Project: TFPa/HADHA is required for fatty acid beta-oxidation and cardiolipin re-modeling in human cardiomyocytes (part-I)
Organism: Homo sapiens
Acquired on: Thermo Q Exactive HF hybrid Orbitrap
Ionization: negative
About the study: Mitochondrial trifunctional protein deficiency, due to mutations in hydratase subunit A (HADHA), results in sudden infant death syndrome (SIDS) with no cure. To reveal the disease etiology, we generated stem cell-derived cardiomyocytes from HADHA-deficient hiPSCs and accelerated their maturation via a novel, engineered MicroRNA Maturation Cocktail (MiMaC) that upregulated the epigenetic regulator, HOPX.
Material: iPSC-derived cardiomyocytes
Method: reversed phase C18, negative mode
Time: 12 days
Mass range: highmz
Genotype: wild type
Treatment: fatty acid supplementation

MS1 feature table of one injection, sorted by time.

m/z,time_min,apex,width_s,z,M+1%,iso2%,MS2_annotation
1500.0045,0.62,1.7e5,2,1,96,52,
1278.0130,3.11,1.6e5,2,1,86,37,
1202.0279,3.11,1.5e5,1,1,81,37,
1284.0303,3.11,1.5e5,2,1,83,38,
1813.7195,3.33,1.2e6,2,1,116,71,
1827.7337,3.33,8.4e5,2,1,118,105,
1455.5262,3.33,3.2e5,2,-,-,-,
1830.7196,3.34,7.5e5,3,1,63,28,
1456.5295,3.34,3.1e5,2,1,47,17,
1213.5523,3.34,2.6e5,2,1,80,36,
1803.6902,3.35,4.8e5,3,1,118,101,
1537.9983,3.58,1.7e5,1,1,87,-,
1588.0138,3.59,1.0e6,2,1,99,52,
1609.9950,3.59,6.6e5,2,1,97,62,
1614.0242,3.62,1.6e5,2,1,74,39,
1540.0128,3.63,7.8e6,1,1,93,47,
1561.9938,3.63,1.7e6,2,1,95,-,
1590.0249,3.63,6.0e5,1,1,88,47,
1585.9920,3.63,4.1e5,2,1,88,-,
1644.0003,3.63,2.6e5,2,1,99,49,
1619.9516,3.63,1.5e5,3,1,102,85,
1249.7071,3.68,1.6e5,2,1,68,-,
1233.7123,3.77,1.5e6,2,1,67,26,
1209.6691,3.77,5.2e5,2,1,66,55,
1219.6967,3.77,3.3e5,2,1,63,26,
1315.7161,3.77,2.6e5,2,1,70,24,
1255.6939,3.77,2.3e5,3,1,68,28,
1236.6829,3.77,2.0e5,2,1,82,36,
1301.7001,3.77,1.4e5,2,-,-,-,
1492.0136,3.85,3.0e5,2,1,88,42,
1564.0107,3.85,3.9e5,2,1,95,-,
1542.0293,3.85,9.8e5,2,1,93,47,
1618.0588,3.85,6.1e5,2,1,95,52,
1592.0440,3.86,1.1e6,2,1,96,-,
1614.0258,3.86,4.4e5,2,1,99,53,
1640.0432,3.86,2.5e5,2,1,98,65,
1590.0224,3.89,3.5e5,2,1,94,-,
1617.0429,3.89,1.7e5,2,-,-,-,
1518.0285,3.90,7.5e5,2,1,87,41,
1544.0432,3.91,2.7e7,2,1,93,46,
1566.0239,3.91,2.4e6,3,1,91,-,
1594.0567,3.91,1.3e6,2,1,91,48,
1648.0303,3.91,3.0e5,3,1,95,57,
1543.8069,3.91,1.6e5,1,1,107,48,
1544.2808,3.91,1.5e5,2,1,100,51,
1580.0298,3.92,1.4e5,3,1,86,-,
1623.9811,3.93,1.4e5,3,-,-,-,
1652.0254,3.94,5.3e5,3,1,97,-,
1630.0433,3.96,5.0e6,2,1,98,52,
1738.0246,3.96,1.6e6,3,1,101,54,
1654.0379,3.96,5.3e5,3,1,74,-,
1666.0286,3.96,2.7e5,2,1,100,-,
1820.0274,3.96,2.3e5,3,1,97,66,
1680.0586,3.96,2.2e5,5,1,104,-,
1620.0713,3.96,2.2e5,2,1,90,45,
1595.0617,3.96,2.1e5,2,-,-,-,
1716.0449,3.96,7.6e6,2,1,100,56,
1570.0562,3.96,6.4e5,2,1,85,45,
1656.0584,3.97,1.0e6,5,1,94,48,
1741.0392,3.97,3.4e5,6,-,-,-,
1692.0439,3.99,5.2e5,2,1,96,53,
1714.0251,3.99,1.8e5,2,1,89,-,
1742.0579,4.00,1.6e6,2,1,101,56,
1764.0401,4.00,5.2e5,2,1,98,62,
1659.0689,4.02,1.8e5,5,-,-,-,
1768.0755,4.02,7.8e6,3,1,104,59,
1682.0753,4.02,3.2e6,3,1,100,54,
1719.0628,4.02,2.3e6,2,1,52,22,
1706.0735,4.02,1.2e6,3,1,97,56,
1620.0735,4.02,4.8e5,3,1,98,49,
1633.0616,4.02,4.6e5,2,1,51,19,
1668.0432,4.02,2.7e5,3,1,84,40,
1790.0553,4.03,1.2e6,3,1,102,60,
1596.0729,4.03,7.6e5,3,1,92,45,
1704.0561,4.05,2.2e5,3,1,89,-,
1872.0587,4.05,1.7e5,3,1,108,61,
1794.0782,4.05,1.7e5,3,1,64,-,
1558.0700,4.05,1.8e5,2,1,90,51,
1745.0787,4.06,2.9e5,2,1,54,22,
1766.0570,4.06,1.9e5,2,1,93,-,
1721.0808,4.08,2.0e5,2,-,-,-,
1448.0704,4.16,2.0e5,2,1,81,39,
1572.0747,4.16,1.6e5,2,1,88,49,
1496.0431,4.16,1.5e5,2,1,78,40,
1285.6855,4.17,1.4e5,2,1,75,33,
1261.7409,4.22,4.1e5,3,1,70,28,
1546.0574,4.22,1.6e5,2,1,97,-,
1660.0914,4.22,5.8e5,2,1,96,52,
1522.0595,4.22,2.9e5,2,1,95,44,
1954.2755,4.22,2.8e5,2,1,107,61,
1682.0730,4.22,2.1e5,3,1,92,58,
1976.2573,4.22,1.6e5,2,1,119,76,
1548.0752,4.23,5.6e6,2,1,91,46,
1598.0893,4.23,1.6e5,2,1,96,46,
1570.0559,4.23,8.9e5,3,1,90,61,
1644.0964,4.23,4.0e5,2,1,99,55,
1666.0799,4.23,1.6e5,2,-,-,-,
1667.0841,4.24,1.4e5,3,-,-,-,
1277.7140,4.25,1.6e5,3,1,72,53,
1241.7382,4.26,3.2e5,3,1,70,28,
1205.7545,4.29,1.5e5,3,1,67,27,
1639.0832,4.29,1.4e5,2,1,104,54,
1697.0817,4.30,1.8e5,2,-,-,-,
1231.7695,4.31,1.9e5,3,1,77,31,
1565.0643,4.36,4.2e5,2,1,84,41,
1225.7428,4.37,3.1e6,3,1,71,28,
1285.7644,4.37,1.3e6,3,1,68,30,
1261.7195,4.37,1.1e6,3,1,67,56,
1672.0753,4.37,7.5e5,2,1,87,47,
1271.7484,4.37,4.5e5,3,1,68,27,
1694.0558,4.37,3.5e5,2,1,90,50,
1288.7344,4.37,3.4e5,3,1,70,31,
1671.0692,4.37,2.4e5,3,-,-,-,
1307.7453,4.37,2.0e5,3,1,67,28,
1353.7513,4.37,1.7e5,3,1,70,31,
1744.0719,4.39,3.9e5,1,1,93,55,
1722.0910,4.39,3.1e6,2,1,99,58,
1615.0800,4.39,3.6e5,4,-,-,-,
1665.0965,4.39,3.3e5,2,1,95,52,
1721.0851,4.39,2.8e5,2,-,-,-,
1698.0887,4.39,1.9e5,2,1,71,31,
1772.1057,4.42,8.3e7,3,1,103,59,
1748.1062,4.42,3.9e6,3,1,96,55,
1686.1055,4.42,1.3e6,2,1,96,51,
1794.0858,4.42,1.3e6,5,1,95,56,
1647.0694,4.42,9.1e5,4,1,101,-,
1712.1203,4.42,5.8e5,2,1,105,59,
1772.3949,4.42,4.9e5,3,1,111,69,
1771.8119,4.42,4.2e5,3,1,111,-,
1770.0875,4.42,4.1e5,3,1,90,-,
1211.7413,4.42,3.5e5,3,1,88,41,
1772.3336,4.42,3.5e5,3,2,133,-,
1684.0902,4.42,3.1e5,1,1,90,-,
1771.7309,4.42,3.0e5,2,1,88,47,
1660.0905,4.42,2.5e5,2,1,76,65,
1582.0206,4.42,2.3e5,3,1,102,-,
1710.1043,4.42,2.3e5,2,1,82,-,
1558.0225,4.42,2.0e5,3,1,98,-,
1768.0733,4.42,1.9e5,3,1,98,-,
1770.7495,4.42,1.8e5,2,3,202,-,
1772.4797,4.42,1.9e5,3,3,240,-,
1773.3362,4.43,3.6e5,3,1,62,21,
1773.4828,4.43,2.6e5,4,-,-,-,
1608.0580,4.45,7.4e6,2,1,88,49,
1798.1181,4.45,1.7e6,2,1,95,54,
1604.1132,4.45,3.7e5,3,1,120,57,
1444.0115,4.45,2.6e5,2,1,96,38,
1584.0488,4.45,2.5e5,4,-,-,-,
1634.0740,4.46,4.7e6,2,1,99,50,
1697.0846,4.46,1.2e6,3,1,100,60,
1691.1124,4.46,7.0e5,3,1,96,59,
1641.0958,4.46,3.2e5,5,1,102,-,
1662.0993,4.46,1.5e5,3,1,44,-,
1470.0273,4.48,6.0e5,2,1,82,44,
1719.0609,4.48,2.5e5,3,1,103,-,
1616.0901,4.49,3.6e5,3,1,122,89,
1667.1107,4.49,2.5e5,4,1,79,42,
1496.0440,4.50,4.1e6,2,1,88,42,C80H153O20P2-
1611.0777,4.50,1.5e6,2,1,53,22,
1559.0531,4.50,7.4e5,2,1,91,49,
1673.0845,4.50,6.6e5,4,1,113,68,
1622.0605,4.50,3.2e5,3,1,127,108,
1575.0923,4.50,2.8e5,2,-,-,-,
1566.0743,4.50,2.7e5,3,1,94,-,
1598.0628,4.50,2.4e5,6,1,97,56,
1643.1114,4.50,2.4e5,6,-,-,-,
1535.0531,4.50,2.3e5,4,1,99,52,
1553.0805,4.50,1.8e5,3,1,98,47,
1695.0613,4.50,1.7e5,4,1,120,-,
1581.0292,4.50,1.5e5,3,-,-,-,
1509.0375,4.50,1.4e5,3,1,91,59,
1639.0847,4.50,1.4e5,3,-,-,-,
1649.0839,4.50,5.5e5,3,1,61,27,
1725.1092,4.50,4.9e5,3,1,51,20,
1700.1018,4.50,4.8e5,4,1,50,20,
1585.0683,4.50,4.6e5,3,1,93,49,
1721.0786,4.50,1.7e5,5,-,-,-,
1670.0515,4.51,1.5e5,3,1,125,87,
1625.0796,4.53,2.5e5,5,1,55,23,
1619.1159,4.54,2.4e5,3,-,-,-,
1568.0912,4.56,6.9e5,2,1,94,47,
1574.0636,4.56,2.9e5,3,-,-,-,
1590.0725,4.56,2.7e5,2,1,94,-,
1576.0709,4.56,1.5e5,3,1,44,-,
1622.1374,4.56,1.4e5,2,1,103,-,
1544.0702,4.57,1.8e5,2,1,84,44,
1555.0945,4.57,1.5e5,2,1,99,51,
1561.0713,4.58,1.8e5,2,1,91,50,
1548.0714,4.58,1.7e5,2,1,89,-,
1489.0963,4.59,7.6e5,2,1,89,54,
1511.0788,4.59,2.3e5,1,1,93,-,
1543.1509,4.59,2.2e5,2,1,86,44,
1465.0745,4.59,2.1e5,1,1,101,40,
1476.1010,4.60,5.6e5,3,1,99,64,
1533.1398,4.60,3.1e5,5,-,-,-,
1446.6132,4.60,2.1e5,3,2,196,-,
1802.4179,4.61,1.9e5,3,1,54,53,
1548.1607,4.61,1.6e5,4,-,-,-,
1802.9194,4.61,1.4e5,3,1,72,67,
1464.1497,4.62,6.2e6,3,1,90,44,
1450.1343,4.62,2.3e6,4,1,87,40,
1546.1526,4.62,3.6e5,4,-,-,-,
1808.4240,4.62,2.2e5,3,2,215,-,
1479.1161,4.62,2.1e5,4,-,-,-,
1503.1123,4.62,2.0e5,4,1,92,-,
1815.4297,4.62,1.4e5,3,2,202,-,
1517.1273,4.63,5.3e5,4,1,106,52,
1850.4228,4.64,1.5e5,3,-,-,-,
1532.1362,4.65,3.4e5,5,-,-,-,
1547.1561,4.65,3.3e5,4,-,-,-,
1440.1057,4.65,2.6e5,5,-,-,-,
1534.1437,4.65,1.7e5,5,1,35,-,
1590.1322,4.65,1.0e6,3,1,93,50,
1441.0994,4.66,3.3e5,5,1,87,44,
1593.1449,4.66,2.1e5,3,-,-,-,
1515.1131,4.68,7.5e5,2,1,87,-,
1537.0942,4.68,2.8e5,2,1,93,104,
1626.0958,4.69,5.7e5,2,1,90,49,
1594.1017,4.69,2.5e5,2,1,73,35,
1648.0758,4.69,1.9e5,2,1,103,-,
1618.1064,4.69,1.5e5,2,1,107,109,
1593.0919,4.69,1.4e5,2,-,-,-,
1518.0744,4.70,1.1e6,3,1,94,51,
1543.0610,4.71,2.4e5,4,-,-,-,
1528.1062,4.71,2.1e5,3,1,92,55,
1470.0761,4.72,9.2e5,3,1,90,43,
1456.0606,4.72,2.7e5,3,1,88,41,
1467.1154,4.72,1.6e5,4,-,-,-,
1540.0524,4.73,9.4e5,3,1,86,48,
1493.1327,4.73,3.6e5,3,1,91,45,
1475.5959,4.73,1.6e5,2,2,141,-,
1207.7698,4.73,1.6e6,3,1,68,28,
1233.7847,4.74,8.5e5,2,1,68,30,
1563.1073,4.74,2.6e5,3,1,80,39,
1566.0664,4.77,2.5e5,3,1,88,-,
1544.0893,4.78,3.6e5,2,1,90,48,
1568.0812,4.78,1.6e5,3,-,-,-,
1259.8002,4.79,1.0e6,3,1,73,31,
1522.1071,4.79,4.3e5,3,1,89,47,
1508.0918,4.79,2.6e5,2,1,85,44,
1701.1161,4.79,1.6e5,2,1,106,64,
1619.1106,4.79,5.9e5,2,-,-,-,
1645.1286,4.79,3.5e5,2,1,99,53,
1478.0594,4.80,1.4e5,2,1,95,45,
1695.1426,4.81,2.6e5,2,1,107,59,
1594.1043,4.81,1.7e5,6,1,93,-,
1558.1057,4.81,4.8e5,5,1,90,-,
1669.1268,4.81,4.7e5,2,1,101,56,
1691.1282,4.81,1.4e5,5,1,63,-,
1608.1219,4.83,1.7e6,4,1,101,53,
1572.1211,4.83,1.5e6,5,1,94,-,
1528.0745,4.83,3.6e5,3,1,101,47,
1545.1619,4.83,3.3e5,3,1,99,44,
1502.0593,4.83,1.9e5,2,1,92,44,
1704.1392,4.83,1.8e5,4,1,100,57,
1622.1360,4.83,5.9e6,4,1,98,53,
1983.4018,4.85,5.5e5,3,-,-,-,
1981.8969,4.85,2.0e5,2,2,263,-,
1982.9000,4.86,6.3e5,3,1,58,-,
1984.4056,4.86,2.1e5,4,-,-,-,
1620.1207,4.86,1.5e6,3,1,98,-,
1648.1505,4.88,9.0e5,2,1,89,51,
1570.1037,4.88,4.3e5,3,1,89,-,
1634.1361,4.88,2.9e5,2,1,94,48,
1645.1248,4.88,1.7e5,2,-,-,-,
1598.1345,4.89,1.4e6,2,1,82,42,
1646.1354,4.89,6.2e5,2,1,93,-,
1584.1210,4.89,4.4e5,2,1,100,51,
1971.9053,4.89,1.4e5,3,1,51,12,
1674.1679,4.89,3.1e5,2,1,98,55,
1534.1034,4.90,1.8e5,2,1,94,50,
1596.1199,4.90,7.2e5,5,1,97,-,
1611.1397,4.90,5.3e5,3,1,52,19,
1625.1555,4.91,1.8e6,3,1,53,21,
1959.4045,4.91,1.5e5,3,2,123,-,
1574.1377,4.92,6.5e6,4,1,95,50,
1560.1220,4.92,1.6e6,4,1,94,-,
1656.1411,4.92,1.6e5,4,-,-,-,
1562.1284,4.94,8.1e5,4,1,36,-,
1908.8893,4.94,3.1e5,2,2,216,-,
1933.8968,4.94,1.6e5,3,2,190,-,
1657.1447,4.94,1.6e5,4,1,48,22,
1546.1061,4.96,3.4e6,3,1,94,-,
1496.0699,4.96,1.5e6,2,1,89,45,
1507.0950,4.96,1.3e6,2,1,92,46,
1253.7729,4.96,3.9e5,4,1,67,28,
1285.0298,4.96,2.1e5,2,1,87,34,
1568.0874,4.96,2.1e5,2,1,81,-,
1313.7945,4.96,1.8e5,3,1,73,32,
1489.0484,4.97,4.5e5,2,1,88,49,
1528.0585,4.97,3.9e5,3,1,90,-,
1539.0845,4.97,1.9e6,3,1,94,48,
1578.0922,4.97,5.9e5,6,1,89,-,
1600.1546,4.97,5.9e5,3,1,90,48,
1586.1374,4.97,2.4e5,3,1,96,51,
1500.0754,4.98,8.5e6,3,1,87,43,
1572.1206,4.99,2.4e6,4,1,93,-,
1533.1114,4.99,1.4e6,2,1,94,46,
1626.1677,4.99,1.1e6,3,1,97,52,
1612.1529,4.99,4.5e5,3,1,95,53,
1594.1055,4.99,2.4e5,5,1,90,-,
1622.1379,4.99,2.2e5,5,1,101,-,
1548.1014,5.02,2.4e6,3,1,95,47,
1515.0640,5.02,6.8e5,3,1,88,48,
1258.0305,5.02,4.5e5,2,1,81,37,
1526.0933,5.02,2.7e5,3,1,81,34,
1630.1005,5.02,1.5e5,3,-,-,-,
1530.0554,5.03,1.8e6,2,1,97,49,
1554.0763,5.03,1.5e6,3,1,92,52,
1522.0855,5.03,6.1e5,5,1,94,49,
1279.8261,5.03,4.7e5,3,1,75,31,
1604.1144,5.04,2.2e5,9,1,98,-,
1576.0466,5.04,2.1e5,2,1,107,-,
1552.0273,5.04,1.8e5,2,1,93,-,
1480.0411,5.04,6.0e5,2,1,90,45,
1504.0594,5.04,2.8e5,3,1,94,-,
1512.0434,5.04,2.1e5,2,1,107,56,
1273.0202,5.04,1.7e5,2,1,83,33,
1530.0875,5.06,1.1e6,2,1,96,-,
1554.1114,5.07,7.1e5,3,1,94,-,
1480.0755,5.07,3.8e5,2,1,97,47,
1512.0781,5.07,1.6e5,2,1,106,-,
1498.0850,5.08,2.5e5,6,1,88,-,
1590.1485,5.08,7.5e5,3,1,98,53,
1576.1317,5.08,3.9e5,3,1,87,52,
1608.1581,5.09,1.4e6,3,1,101,55,
1594.1430,5.09,5.8e5,3,1,94,56,
1626.1690,5.10,7.8e5,3,1,97,57,
1556.1126,5.10,5.7e5,4,1,75,-,
1583.1425,5.10,1.9e5,9,1,68,58,
1524.1011,5.11,1.4e6,2,1,89,46,
1506.0915,5.11,1.2e6,2,1,96,48,
1634.1733,5.11,4.9e5,4,1,98,57,
1616.1649,5.11,3.4e5,2,1,100,-,
1622.1576,5.11,2.3e5,6,1,80,60,
1602.1280,5.11,1.9e5,5,1,89,-,
1538.0961,5.11,1.6e5,2,1,103,-,
1482.0550,5.12,3.8e5,3,1,91,48,
1621.1631,5.12,2.0e5,5,-,-,-,
1532.1047,5.14,8.5e5,3,1,94,50,
1580.1329,5.14,4.3e5,6,1,100,70,
1642.1814,5.14,2.8e5,3,1,106,58,
1620.1702,5.14,2.1e5,6,-,-,-,
1630.1502,5.14,2.0e5,4,1,70,54,
1629.1711,5.14,1.9e5,5,-,-,-,
1277.8101,5.14,1.5e5,3,1,76,-,
1607.1456,5.14,1.5e5,6,-,-,-,
1646.1775,5.15,1.4e5,2,1,87,63,
1660.1922,5.15,1.6e5,2,1,100,63,
1606.1437,5.16,1.8e5,7,-,-,-,
1604.1653,5.16,1.6e5,2,-,-,-,
1618.1811,5.17,2.5e5,3,1,109,-,
1605.1683,5.17,1.6e5,2,-,-,-,
1637.1903,5.17,1.8e5,3,1,64,37,
1611.1779,5.17,1.7e5,3,-,-,-,
1558.1243,5.18,2.3e5,8,-,-,-,
1568.1656,5.18,1.9e5,2,1,101,70,
1594.1805,5.18,4.0e5,2,1,97,63,
1276.0192,5.20,2.9e5,2,1,78,41,
1515.0911,5.20,2.8e5,4,-,-,-,
1490.0969,5.20,2.3e6,3,1,95,48,
1488.0409,5.21,2.5e5,3,1,107,-,
1468.0140,5.22,7.3e5,3,1,92,47,
1512.0629,5.22,5.4e5,3,1,96,-,
1506.0895,5.22,3.0e5,6,1,91,-,
1397.0065,5.22,1.7e5,3,-,-,-,
1441.0871,5.22,1.5e5,4,1,76,36,
1496.0612,5.22,1.4e5,3,-,-,-,
1468.1168,5.22,2.7e5,2,1,94,47,
1446.0334,5.23,4.0e7,2,1,92,44,C82H147N2O14P2-
1261.8151,5.23,3.8e6,4,1,71,32,
1516.1101,5.23,1.9e6,3,1,101,48,
1445.8191,5.23,2.7e5,2,1,93,42,
1369.0528,5.23,2.7e5,3,1,101,50,
1446.2469,5.23,2.3e5,3,1,94,45,
1985.3286,5.23,2.3e5,3,1,128,77,
1453.1117,5.24,4.7e6,3,1,93,44,
1245.0247,5.25,1.6e5,3,1,91,37,
1520.2225,5.25,2.3e5,3,1,83,47,
1472.0491,5.26,1.4e7,2,1,93,46,
1532.1051,5.26,1.5e6,3,1,98,48,
1235.7996,5.26,1.5e6,4,1,70,29,
1542.1269,5.26,3.8e5,3,1,104,51,
1482.1358,5.26,3.4e5,2,1,45,-,
1490.0608,5.26,2.8e5,2,1,99,-,
1494.0235,5.26,1.8e5,2,1,92,-,
1599.2107,5.27,2.8e5,3,1,97,45,
1564.0910,5.27,2.1e5,6,-,-,-,
1479.1273,5.28,2.5e6,3,1,96,46,
1558.1204,5.28,1.6e6,3,1,98,49,
1539.0815,5.28,2.0e5,4,1,109,73,
1456.0749,5.29,4.8e5,5,1,94,-,
1516.0726,5.29,4.7e5,2,1,91,48,
1590.1072,5.29,3.9e5,3,1,88,52,
1520.0408,5.29,2.2e5,2,1,90,45,
1538.0775,5.29,2.0e5,4,-,-,-,
1492.1164,5.29,1.9e5,2,1,104,46,
1498.0645,5.30,1.2e7,3,1,96,49,
1523.1789,5.30,2.4e5,2,1,90,43,
1565.0962,5.30,2.1e5,6,-,-,-,
